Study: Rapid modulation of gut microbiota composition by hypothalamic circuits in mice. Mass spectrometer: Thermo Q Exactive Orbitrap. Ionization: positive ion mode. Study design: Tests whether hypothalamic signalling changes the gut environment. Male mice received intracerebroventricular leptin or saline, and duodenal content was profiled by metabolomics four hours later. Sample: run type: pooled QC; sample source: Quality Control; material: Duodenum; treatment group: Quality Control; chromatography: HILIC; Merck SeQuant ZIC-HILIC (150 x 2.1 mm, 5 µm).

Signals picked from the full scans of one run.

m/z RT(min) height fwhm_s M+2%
84.057 0.10 2.9e5 9 -
148.993 0.16 2.0e5 39 -
64.016 0.21 8.3e5 43 -
83.080 0.21 1.6e5 23 -
62.060 0.21 7.3e4 46 -
87.055 0.21 3.3e4 46 -
105.042 0.27 8.7e5 16 -
67.042 0.32 2.5e5 33 -
108.068 0.38 5.9e5 30 -
96.064 0.38 4.0e5 122 -
81.064 0.38 4.5e4 32 -
83.052 0.38 4.2e4 23 -
74.096 0.43 9.7e5 29 -
94.053 0.43 4.1e5 119 -
121.974 0.43 9.2e4 39 -
79.029 0.49 4.3e5 16 -
82.053 0.49 6.9e4 26 -
81.025 0.49 4.7e4 26 -
103.011 0.49 2.9e4 45 -
84.044 0.54 8.4e4 26 -
227.125 0.54 2.7e4 39 -
105.042 0.59 7.7e5 20 -
95.063 0.65 4.0e4 46 -
108.068 0.70 5.5e5 13 -
124.087 0.70 1.2e5 13 -
112.087 0.70 1.1e5 13 -
136.087 0.70 1.1e5 13 -
122.071 0.70 1.0e5 13 -
140.082 0.70 8.7e4 13 -
137.082 0.70 8.7e4 13 -
98.071 0.70 5.5e4 43 -
156.077 0.70 4.4e4 16 -
110.071 0.70 4.1e4 13 -
85.076 0.70 4.1e4 13 -
154.097 0.70 3.6e4 33 -
170.092 0.70 3.0e4 20 -
152.082 0.70 2.7e4 43 -
123.092 0.70 2.1e4 20 -
83.058 0.92 4.4e5 59 -
369.351 0.92 4.0e5 13 -
